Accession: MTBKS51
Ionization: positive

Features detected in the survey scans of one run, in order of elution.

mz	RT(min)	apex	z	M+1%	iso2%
471.377	16.50	5.7e1	-	-	-
355.301	16.50	5.1e1	-	-	-
678.691	16.50	5.0e1	-	-	-
502.426	16.50	4.7e1	-	-	-
349.301	16.50	3.8e1	-	-	-
452.409	16.51	9.7e1	-	-	-
391.301	16.51	9.4e1	-	-	-
758.606	16.51	9.2e1	-	-	-
479.428	16.51	8.6e1	-	-	-
495.463	16.51	6.9e1	-	-	-
368.315	16.51	5.6e1	-	-	-
349.294	16.51	5.1e1	-	-	-
142.101	16.51	3.7e1	-	-	-
432.355	16.51	3.6e1	-	-	-
417.325	16.51	3.2e1	-	-	-
229.144	16.51	3.2e1	-	-	-
510.498	16.51	1.1e2	-	-	-
455.399	16.51	9.1e1	-	-	-
394.349	16.51	8.5e1	-	-	-
644.615	16.51	7.6e1	-	-	-
795.569	16.51	5.7e1	-	-	-
674.665	16.51	5.6e1	-	-	-
460.374	16.51	5.4e1	-	-	-
658.633	16.51	5.1e1	-	-	-
723.477	16.51	4.2e1	-	-	-
816.647	16.51	3.2e1	-	-	-
557.467	16.52	1.1e2	-	-	-
493.446	16.52	9.7e1	-	-	-
520.488	16.52	8.9e1	-	-	-
598.516	16.52	8.2e1	-	-	-
399.308	16.52	7.4e1	-	-	-
715.581	16.52	7.1e1	-	-	-
498.508	16.52	5.7e1	-	-	-
554.458	16.52	5.6e1	-	-	-
338.347	16.52	3.7e1	-	-	-
804.645	16.52	3.4e1	-	-	-
604.575	16.53	1.1e2	-	-	-
660.646	16.53	6.7e1	-	-	-
397.344	16.53	6.7e1	-	-	-
478.436	16.53	6.6e1	-	-	-
434.377	16.53	5.5e1	-	-	-
497.481	16.53	5.2e1	-	-	-
765.522	16.53	5.0e1	-	-	-
690.699	16.53	4.2e1	-	-	-
186.981	16.53	3.5e1	-	-	-
702.708	16.53	3.2e1	-	-	-
547.495	16.54	8.6e1	-	-	-
600.486	16.54	8.6e1	-	-	-
503.429	16.54	8.4e1	-	-	-
747.575	16.54	6.6e1	-	-	-
540.444	16.54	6.4e1	-	-	-
489.347	16.54	6.4e1	-	-	-
354.293	16.54	5.7e1	-	-	-
600.575	16.54	4.9e1	-	-	-
382.344	16.54	4.5e1	-	-	-
517.446	16.55	9.0e1	-	-	-
488.407	16.55	5.8e1	-	-	-
728.612	16.55	5.5e1	-	-	-
426.409	16.55	4.5e1	-	-	-
876.669	16.55	4.1e1	-	-	-
622.619	16.56	1.0e2	-	-	-
466.418	16.56	9.2e1	-	-	-
507.470	16.56	8.6e1	-	-	-
459.354	16.56	8.6e1	-	-	-
684.578	16.56	8.5e1	-	-	-
588.540	16.56	8.4e1	-	-	-
504.445	16.56	7.5e1	-	-	-
625.535	16.56	6.5e1	-	-	-
474.392	16.56	5.7e1	-	-	-
539.542	16.56	5.3e1	-	-	-
683.553	16.56	4.9e1	-	-	-
389.295	16.56	4.5e1	-	-	-
291.252	16.56	4.5e1	-	-	-
398.377	16.56	4.3e1	-	-	-
582.595	16.57	1.0e2	-	-	-
527.434	16.57	9.4e1	-	-	-
671.568	16.57	8.7e1	-	-	-
513.422	16.57	8.6e1	-	-	-
435.369	16.57	7.8e1	-	-	-
464.416	16.57	7.5e1	-	-	-
490.433	16.57	6.0e1	-	-	-
721.504	16.57	5.9e1	-	-	-
707.518	16.57	5.9e1	-	-	-
703.566	16.57	8.6e1	-	-	-
478.429	16.57	7.8e1	-	-	-
521.488	16.57	7.7e1	-	-	-
669.559	16.57	6.0e1	-	-	-
658.646	16.57	4.7e1	-	-	-
602.563	16.58	1.1e2	-	-	-
671.556	16.58	9.1e1	-	-	-
429.318	16.58	6.4e1	-	-	-
713.588	16.58	5.9e1	-	-	-
553.547	16.58	5.8e1	-	-	-
678.702	16.58	4.4e1	-	-	-
794.589	16.58	4.2e1	-	-	-
413.391	16.58	3.1e1	-	-	-
735.471	16.59	1.1e2	-	-	-
632.602	16.59	9.7e1	-	-	-
646.619	16.59	8.3e1	-	-	-
546.506	16.59	8.0e1	-	-	-
539.525	16.59	7.3e1	-	-	-
703.554	16.59	6.7e1	-	-	-
579.576	16.59	6.2e1	-	-	-
516.435	16.59	6.1e1	-	-	-
377.311	16.59	5.7e1	-	-	-
630.493	16.59	5.7e1	-	-	-
593.494	16.59	4.1e1	-	-	-
563.527	16.60	8.8e1	-	-	-
554.575	16.60	8.5e1	-	-	-
699.609	16.60	7.3e1	-	-	-
742.623	16.60	5.2e1	-	-	-
352.315	16.60	3.6e1	-	-	-
680.699	16.60	3.6e1	-	-	-
195.124	16.60	3.3e1	-	-	-
405.322	16.60	3.0e1	-	-	-
620.605	16.61	1.1e2	-	-	-
627.537	16.61	9.2e1	-	-	-
495.455	16.61	8.0e1	-	-	-
567.473	16.61	6.5e1	-	-	-
571.472	16.62	1.1e2	-	-	-
560.504	16.62	1.0e2	-	-	-
670.580	16.62	1.0e2	-	-	-
559.487	16.62	9.1e1	-	-	-
533.482	16.62	8.0e1	-	-	-
499.400	16.62	7.9e1	-	-	-
467.426	16.62	6.8e1	-	-	-
624.648	16.62	6.2e1	-	-	-
367.313	16.62	6.0e1	-	-	-
726.623	16.62	5.4e1	-	-	-
427.395	16.62	3.7e1	-	-	-
582.495	16.62	9.6e1	-	-	-
451.399	16.62	9.1e1	-	-	-
618.607	16.62	8.8e1	-	-	-
558.491	16.62	8.5e1	-	-	-
684.590	16.62	8.5e1	-	-	-
491.432	16.62	8.4e1	-	-	-
493.448	16.62	8.4e1	-	-	-
532.489	16.62	7.8e1	-	-	-
408.368	16.62	7.2e1	-	-	-
544.468	16.62	7.2e1	-	-	-
429.328	16.62	6.0e1	-	-	-
514.431	16.62	5.1e1	-	-	-
359.245	16.62	3.9e1	-	-	-
384.357	16.62	3.2e1	-	-	-
508.480	16.63	1.1e2	-	-	-
615.518	16.63	1.0e2	-	-	-
443.341	16.63	9.2e1	-	-	-
584.500	16.63	8.9e1	-	-	-
629.530	16.63	7.4e1	-	-	-
579.568	16.63	7.0e1	-	-	-
619.600	16.63	6.3e1	-	-	-
605.591	16.63	6.3e1	-	-	-
638.671	16.63	6.2e1	-	-	-
488.416	16.63	5.5e1	-	-	-
471.370	16.63	4.8e1	-	-	-
635.427	16.63	4.2e1	-	-	-
195.127	16.63	3.5e1	-	-	-
461.391	16.64	8.0e1	-	-	-
448.394	16.64	6.6e1	-	-	-
322.299	16.64	3.5e1	-	-	-
479.423	16.65	9.7e1	-	-	-
519.463	16.65	9.4e1	-	-	-
473.370	16.65	9.4e1	-	-	-
507.461	16.65	8.7e1	-	-	-
501.400	16.65	8.5e1	-	-	-
698.612	16.65	8.2e1	-	-	-
630.598	16.65	7.4e1	-	-	-
672.549	16.65	7.1e1	-	-	-
354.288	16.65	5.8e1	-	-	-
692.690	16.65	5.6e1	-	-	-
795.583	16.65	4.7e1	-	-	-
336.307	16.65	3.8e1	-	-	-
773.612	16.65	3.1e1	-	-	-
549.511	16.66	9.7e1	-	-	-
463.400	16.66	9.6e1	-	-	-
449.385	16.66	9.0e1	-	-	-
530.442	16.66	8.8e1	-	-	-
648.635	16.66	7.8e1	-	-	-
411.362	16.66	7.4e1	-	-	-
714.587	16.66	6.3e1	-	-	-
446.341	16.66	5.6e1	-	-	-
459.350	16.67	8.4e1	-	-	-
406.364	16.67	6.3e1	-	-	-
497.483	16.67	5.4e1	-	-	-
511.502	16.67	5.4e1	-	-	-
595.608	16.67	5.1e1	-	-	-
617.589	16.67	5.0e1	-	-	-
415.305	16.68	1.1e2	-	-	-
510.493	16.68	1.0e2	-	-	-
521.486	16.68	1.0e2	-	-	-
437.384	16.68	9.6e1	-	-	-
618.596	16.68	9.6e1	-	-	-
520.484	16.68	9.3e1	-	-	-
582.601	16.68	8.3e1	-	-	-
515.427	16.68	7.5e1	-	-	-
146.984	16.68	6.6e1	-	-	-
474.390	16.68	5.7e1	-	-	-
625.536	16.68	5.7e1	-	-	-
500.414	16.68	5.5e1	-	-	-
716.567	16.68	5.4e1	-	-	-
